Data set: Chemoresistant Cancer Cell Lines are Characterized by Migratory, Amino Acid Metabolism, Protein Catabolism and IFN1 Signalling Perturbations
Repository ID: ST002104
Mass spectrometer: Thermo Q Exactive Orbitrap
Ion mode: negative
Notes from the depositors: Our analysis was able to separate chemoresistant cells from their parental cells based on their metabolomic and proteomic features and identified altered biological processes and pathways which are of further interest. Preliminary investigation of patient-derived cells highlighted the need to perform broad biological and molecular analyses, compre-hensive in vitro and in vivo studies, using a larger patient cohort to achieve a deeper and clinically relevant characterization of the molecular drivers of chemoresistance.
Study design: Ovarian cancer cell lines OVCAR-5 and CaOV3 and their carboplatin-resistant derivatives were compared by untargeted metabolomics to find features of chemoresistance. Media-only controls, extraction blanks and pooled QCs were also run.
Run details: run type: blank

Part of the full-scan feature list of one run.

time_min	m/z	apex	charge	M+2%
13.51	176.8171	2.4e5	-	-
13.51	188.9114	2.2e5	-	-
13.51	286.8737	2.1e5	-	-
13.51	92.0673	2.0e5	-	-
13.51	130.0921	1.9e5	-	-
13.52	188.9161	2.6e5	-	-
13.52	272.9366	2.5e5	-	-
13.54	740.5013	1.9e5	-	-
13.55	319.6986	1.8e5	-	-
13.57	101.0241	4.9e5	-	-
13.57	105.9389	1.6e5	-	-
13.58	222.9146	2.5e5	-	-
13.60	221.7889	2.7e5	-	-
13.60	158.8509	2.2e5	-	-
13.62	162.9737	3.4e5	-	-
13.62	272.9058	3.1e5	-	-
13.63	180.8127	2.2e5	-	-
13.66	897.7056	3.7e5	-	-
13.66	98.9667	2.4e5	-	-
13.66	123.8979	2.0e5	-	-
13.66	116.9053	1.6e5	-	-
13.68	221.8113	2.3e5	-	-
13.69	420.8376	3.3e5	-	-
13.72	188.9527	3.4e5	-	-
13.72	367.8567	3.1e5	-	-
13.74	188.9706	3.7e5	-	-
13.74	580.3158	3.0e5	-	-
13.75	432.3690	5.1e5	-	-
13.75	268.9091	3.3e5	-	-
13.75	176.0712	2.7e5	-	-
13.75	188.9113	2.6e5	-	-
13.75	246.8976	2.3e5	-	-
13.80	129.0166	5.5e5	-	-
13.80	387.8510	5.0e5	-	-
13.80	864.7242	3.2e5	-	-
13.83	140.9722	2.8e5	-	-
13.84	100.9969	3.9e5	-	-
13.84	218.8277	3.0e5	-	-
13.84	112.9853	3.0e5	-	-
13.86	608.8498	2.9e5	-	-
13.87	778.7890	4.2e5	-	-
13.87	482.8770	3.0e5	-	-
13.89	180.9259	3.7e5	-	-
13.89	813.7318	3.4e5	-	-
13.89	798.7945	3.3e5	-	-
13.89	454.8520	2.5e5	-	-
13.90	91.6384	4.9e5	-	-
13.90	92.0675	3.3e5	-	-
13.92	188.9106	5.4e5	-	-
13.92	228.8937	5.0e5	-	-
13.92	100.9738	4.2e5	-	-
13.93	454.3508	5.4e5	-	-
13.93	686.2777	3.0e5	-	-
13.95	349.3893	2.8e5	-	-
13.96	91.6367	5.7e5	-	-
13.96	234.9808	3.3e5	-	-
13.96	90.0276	2.2e5	-	-
13.98	188.9527	4.8e5	-	-
13.99	820.7780	5.4e5	-	-
13.99	269.9275	4.2e5	-	-
14.01	527.3404	6.0e5	2	-
14.01	754.0819	5.9e5	-	-
14.01	619.8412	4.5e5	-	-
14.01	103.4122	2.7e5	-	-
14.02	228.9687	6.0e5	-	-
14.02	767.7983	5.9e5	-	-
14.04	904.7602	5.6e5	-	-
14.04	633.2981	5.4e5	-	-
14.04	180.9258	4.3e5	-	-
14.04	655.7872	3.3e5	-	-
14.05	390.8788	5.2e5	-	-
14.08	811.7579	6.7e5	-	-
14.08	272.9058	4.7e5	-	-
14.10	845.2252	4.4e5	-	-
14.10	600.3334	3.6e5	-	-
14.10	358.9075	3.5e5	-	-
14.10	403.6614	3.4e5	-	-
14.11	516.3521	7.0e5	-	-
14.11	732.0929	7.0e5	-	-
14.11	1037.6570	3.3e5	-	-
14.11	92.0668	3.3e5	-	-
14.13	379.3869	5.9e5	-	-
14.13	655.2881	5.6e5	-	-
14.13	840.7847	5.2e5	-	-
14.13	622.3152	4.5e5	-	-
14.13	146.9864	4.0e5	-	-
14.14	163.9939	4.3e5	-	-
14.16	271.9371	2.7e5	-	-
14.17	950.6926	6.6e5	-	-
14.17	739.7611	3.7e5	-	-
14.19	241.9209	5.3e5	-	-
14.21	767.4148	8.2e5	-	-
14.21	992.6873	6.7e5	-	-
14.21	485.3517	5.1e5	-	-
14.22	653.3158	5.4e5	-	-
14.22	468.8549	4.3e5	-	-
14.24	432.8695	6.4e5	-	-
14.25	932.6913	6.0e5	-	-
14.25	608.8497	3.6e5	-	-
14.25	369.3845	3.5e5	-	-
14.28	1015.6718	6.8e5	-	-
14.28	966.7582	5.8e5	-	-
14.28	166.9633	5.8e5	-	-
14.30	619.8406	6.0e5	-	-
14.30	146.9862	3.3e5	-	-
14.31	228.9004	7.5e5	-	-
14.31	188.9159	6.7e5	-	-
14.31	334.8411	4.5e5	-	-
14.31	128.9803	2.8e5	-	-
14.33	362.8904	5.8e5	-	-
14.34	188.9567	8.2e5	-	-
14.34	463.3693	5.0e5	-	-
14.34	496.3421	4.3e5	-	-
14.34	249.7812	4.0e5	-	-
14.36	893.7682	7.2e5	-	-
14.36	746.7533	6.1e5	-	-
14.36	349.3892	5.7e5	-	-
14.37	689.4487	6.8e5	-	-
14.37	480.8522	5.6e5	-	-
14.37	400.9539	5.1e5	-	-
14.37	845.2251	5.1e5	-	-
14.37	895.7440	5.1e5	-	-
14.39	294.8689	8.1e5	-	-
14.39	100.9754	5.1e5	-	-
14.39	851.7754	4.7e5	-	-
14.39	103.4121	4.6e5	-	-
14.40	101.0241	4.1e5	-	-
14.42	862.7698	7.8e5	-	-
14.42	738.1111	7.1e5	-	-
14.42	664.3067	6.7e5	-	-
14.42	648.1171	5.7e5	-	-
14.42	129.0167	4.1e5	-	-
14.43	739.2605	9.5e5	-	-
14.43	538.3338	5.4e5	-	-
14.43	591.8162	5.3e5	-	-
14.43	100.2177	3.5e5	-	-
14.46	682.1228	7.2e5	-	-
14.46	294.8764	6.3e5	-	-
14.46	633.7968	5.0e5	-	-
14.46	206.8360	4.5e5	-	-
14.48	166.9630	5.7e5	-	-
14.48	272.9367	5.3e5	-	-
14.48	140.9841	4.5e5	-	-
14.48	112.7439	3.4e5	-	-
14.49	611.3243	8.5e5	-	-
14.49	653.3175	7.0e5	-	-
14.49	622.3154	6.5e5	-	-
14.49	440.8353	3.6e5	-	-
14.51	739.4277	6.5e5	-	-
14.52	745.8138	9.1e5	-	-
14.52	917.7196	8.2e5	-	-
14.52	767.7993	7.0e5	-	-
14.52	124.9716	6.6e5	-	-
14.52	937.7293	6.4e5	-	-
14.52	103.4119	5.2e5	-	-
14.52	100.9971	4.6e5	-	-
14.54	710.1157	7.3e5	-	-
14.54	746.7538	6.0e5	-	-
14.55	442.8895	6.1e5	-	-
14.57	708.8049	6.9e5	-	-
14.57	948.7242	5.6e5	-	-
14.57	505.3605	5.1e5	-	-
14.58	909.7077	9.0e5	-	-
14.58	831.7683	6.4e5	-	-
14.58	611.8251	5.9e5	-	-
14.58	717.4463	5.7e5	-	-
14.58	337.8967	5.0e5	-	-
14.60	188.9568	8.8e5	-	-
14.61	241.9212	6.7e5	-	-
14.61	772.7434	6.6e5	-	-
14.61	323.9047	6.6e5	-	-
14.61	760.0946	5.4e5	-	-
14.61	296.9216	3.5e5	-	-
14.63	622.8182	7.5e5	-	-
14.64	752.7652	5.8e5	-	-
14.66	1003.6672	6.0e5	-	-
14.67	664.3067	7.7e5	-	-
14.67	917.7202	7.4e5	-	-
14.67	496.3430	6.3e5	-	-
14.67	100.2177	4.0e5	-	-
14.69	655.7883	6.9e5	-	-
14.69	166.0541	6.0e5	-	-
14.70	642.3246	5.6e5	-	-
14.72	831.7673	7.7e5	-	-
14.72	188.9111	5.2e5	-	-
14.73	161.9758	5.8e5	-	-
14.75	156.9548	5.4e5	-	-
14.76	761.2513	6.3e5	-	-
14.76	717.2890	6.1e5	-	-
14.78	622.8151	7.5e5	-	-
14.78	269.9273	6.4e5	-	-
14.79	241.9211	5.5e5	-	-
14.79	801.2711	5.4e5	-	-
14.81	723.4580	8.0e5	-	-
14.81	163.9938	7.1e5	-	-
14.81	884.7540	6.5e5	-	-
14.81	692.8321	5.4e5	-	-
14.82	608.8490	6.9e5	-	-
14.84	633.7986	8.1e5	-	-
14.84	116.9343	5.9e5	-	-
14.84	729.4673	5.2e5	-	-
14.85	944.0210	9.0e5	-	-
14.85	480.8523	7.4e5	-	-
14.85	228.9009	7.3e5	-	-
14.85	335.3974	7.0e5	-	-
14.85	697.1070	6.3e5	-	-
14.85	1056.6495	5.9e5	-	-
14.85	454.8512	4.9e5	-	-
14.87	695.4645	9.3e5	-	-
14.87	591.8158	7.1e5	-	-
14.87	188.9622	6.1e5	-	-
14.87	100.9960	5.5e5	-	-
14.88	959.7123	6.2e5	-	-
14.90	751.4478	9.4e5	-	-
14.90	680.8104	6.5e5	-	-
14.91	739.4258	7.4e5	-	-
14.91	898.2065	7.0e5	-	-
14.91	100.9742	6.9e5	-	-
14.93	644.2967	5.3e5	-	-
14.93	803.7435	5.3e5	-	-
14.94	977.7523	8.5e5	-	-
14.94	558.3420	7.7e5	-	-
14.94	600.3340	6.9e5	-	-
14.94	474.8608	6.6e5	-	-
14.96	358.9076	7.2e5	-	-
14.97	760.0927	7.7e5	-	-
14.97	653.3130	6.3e5	-	-
14.99	774.7504	7.2e5	-	-
15.01	380.8894	8.4e5	-	-
15.01	913.7768	8.2e5	-	-
15.02	717.2900	6.9e5	-	-
15.02	692.8318	6.1e5	-	-
15.04	948.7235	9.1e5	-	-
15.04	729.4700	8.2e5	-	-
15.04	754.4168	7.5e5	-	-
15.04	778.1320	5.7e5	-	-
15.05	884.7511	7.8e5	-	-
15.05	633.7983	6.9e5	-	-
15.05	440.8357	4.5e5	-	-
15.07	278.7969	8.2e5	-	-
15.07	1089.6327	7.8e5	-	-
15.07	463.3691	6.9e5	-	-
15.07	269.9276	5.9e5	-	-
15.08	803.7435	8.5e5	-	-
15.08	655.7901	8.2e5	-	-
15.08	660.1401	5.5e5	-	-
15.08	140.9835	5.5e5	-	-
15.08	505.3606	5.2e5	-	-
15.10	926.7430	8.5e5	-	-
15.10	940.0820	8.4e5	-	-
15.10	516.8514	6.4e5	-	-
15.10	745.4358	6.2e5	-	-
15.11	228.9687	6.5e5	-	-
15.11	162.9326	5.5e5	-	-
15.11	673.3251	5.3e5	-	-
15.13	349.3890	7.3e5	-	-
15.13	1160.6272	6.4e5	-	-
15.13	188.9711	6.2e5	-	-
15.14	611.3247	8.8e5	-	-
15.14	706.2996	7.0e5	-	-
15.14	1120.6276	6.6e5	-	-
15.14	708.2700	6.6e5	-	-
15.14	454.8521	6.5e5	-	-
15.14	376.8869	5.1e5	-	-
15.17	719.0942	8.8e5	-	-
15.17	337.8968	6.8e5	-	-
15.19	116.9344	7.7e5	-	-
15.19	838.3892	7.4e5	-	-
15.19	124.9715	6.2e5	-	-
15.20	801.7653	9.3e5	-	-
15.20	602.3069	8.9e5	-	-
15.22	358.9080	8.5e5	-	-
15.23	655.7892	9.4e5	-	-
15.23	228.9005	8.5e5	-	-
15.23	285.7991	7.8e5	-	-
15.23	925.4273	6.9e5	-	-
15.23	156.9547	6.5e5	-	-
15.25	442.8896	8.5e5	-	-
15.25	774.7461	7.2e5	-	-
15.25	112.7441	6.5e5	-	-
15.26	653.3156	9.4e5	-	-
15.26	984.1723	8.7e5	-	-
15.26	290.9318	7.6e5	-	-
15.26	241.9211	6.5e5	-	-
15.26	162.9456	5.4e5	-	-
15.29	697.1079	8.0e5	-	-
15.29	878.2066	7.4e5	-	-
15.29	440.8355	4.8e5	-	-
15.31	661.4512	8.8e5	-	-
15.31	717.2895	8.0e5	-	-
15.32	836.7517	9.5e5	-	-
15.32	272.9366	8.2e5	-	-
15.32	274.9255	7.9e5	-	-
15.34	873.7621	8.7e5	-	-
15.35	764.7919	9.0e5	-	-
15.35	502.8864	7.7e5	-	-
15.35	228.9125	6.2e5	-	-
15.35	116.9343	5.7e5	-	-
15.37	719.0937	8.9e5	-	-
15.37	150.9622	8.7e5	-	-
15.37	463.3697	8.2e5	-	-
15.38	1037.6533	8.6e5	-	-
15.38	272.9059	8.0e5	-	-
15.38	801.2683	7.7e5	-	-
15.38	675.2976	7.2e5	-	-
15.40	717.7853	9.4e5	-	-
15.41	505.3604	9.2e5	-	-
15.41	373.8840	7.4e5	-	-
15.41	776.8148	7.2e5	-	-
15.43	778.1291	7.4e5	-	-
15.43	452.3785	5.8e5	-	-
15.43	225.7957	4.3e5	-	-
15.44	376.8866	7.3e5	-	-
15.46	722.1405	8.0e5	-	-
15.46	558.3408	7.6e5	-	-
15.47	770.2679	9.2e5	-	-
15.47	600.3336	7.9e5	-	-
15.49	676.1106	8.4e5	-	-
15.49	697.2793	7.7e5	-	-
15.49	315.9011	7.0e5	-	-
15.50	451.3275	6.8e5	-	-
15.50	577.8496	6.5e5	-	-
15.53	764.7890	9.4e5	-	-
15.53	358.9075	7.0e5	-	-
15.55	168.9727	8.8e5	-	-
15.55	717.2884	7.1e5	-	-
15.56	100.9964	5.8e5	-	-
15.58	737.8007	8.1e5	-	-
15.58	241.9210	7.4e5	-	-
15.58	380.8896	7.4e5	-	-
15.58	353.8880	7.4e5	-	-
15.58	507.3329	7.1e5	-	-
15.58	127.8970	6.3e5	-	-
15.58	278.7968	5.9e5	-	-
15.59	708.2713	8.8e5	-	-
15.59	845.3905	8.8e5	-	-
15.59	611.8250	7.0e5	-	-
15.59	103.4095	6.6e5	-	-
15.59	538.8349	6.5e5	-	-
15.59	907.2342	6.2e5	-	-
15.59	100.2177	4.7e5	-	-
15.61	290.9316	8.5e5	-	-
15.61	100.9707	5.8e5	-	-
15.62	683.7652	9.5e5	-	-
15.64	738.4452	8.0e5	-	-
15.64	268.9090	7.6e5	-	-
15.64	697.4389	6.5e5	-	-
15.64	440.8356	5.1e5	-	-
15.65	577.8495	8.3e5	-	-
15.65	356.9256	8.0e5	-	-
15.65	245.9579	7.3e5	-	-
15.65	608.8489	6.8e5	-	-
15.65	417.8625	5.3e5	-	-
15.67	124.9715	7.4e5	-	-
15.68	718.6948	7.4e5	-	-
15.68	642.3249	5.7e5	-	-
15.70	463.3694	9.4e5	-	-
15.70	675.2982	8.7e5	-	-
15.70	496.3427	8.2e5	-	-
15.71	228.9686	8.3e5	-	-
15.73	722.1410	8.9e5	-	-
15.73	376.8867	8.7e5	-	-
15.74	274.9256	7.8e5	-	-
15.74	884.7509	6.6e5	-	-
15.76	951.1880	9.2e5	-	-
15.77	622.8160	9.2e5	-	-
15.77	335.3977	8.8e5	-	-
15.77	737.2978	8.6e5	-	-
15.79	591.8167	8.7e5	-	-
15.79	697.2799	6.7e5	-	-
15.79	666.1525	6.7e5	-	-
15.79	100.9968	6.3e5	-	-
15.80	505.3608	7.5e5	-	-
15.82	516.8521	8.9e5	-	-
15.82	759.2792	8.7e5	-	-
15.82	676.1135	7.7e5	-	-
15.82	249.9552	3.8e5	-	-
15.83	461.8832	9.4e5	-	-
15.83	650.8434	9.2e5	-	-
15.83	558.8426	9.1e5	-	-
15.83	823.2523	8.9e5	-	-
15.83	918.1004	7.9e5	-	-
15.83	442.8893	7.8e5	-	-
15.83	272.9059	7.4e5	-	-
15.83	127.8970	6.3e5	-	-
15.83	464.8724	4.6e5	-	-
15.85	803.2426	7.5e5	-	-
15.85	513.3282	6.2e5	-	-
15.86	228.8941	7.1e5	-	-
15.88	608.8504	7.8e5	-	-
15.88	538.8343	7.7e5	-	-
15.88	454.8518	7.5e5	-	-
15.88	947.4120	5.1e5	-	-
15.89	245.9580	8.8e5	-	-
15.89	198.8645	7.1e5	-	-
15.89	451.3283	6.0e5	-	-
15.91	362.8906	9.1e5	-	-
15.92	981.4146	9.2e5	-	-
15.92	1001.3270	8.0e5	-	-
15.92	745.4363	6.4e5	-	-
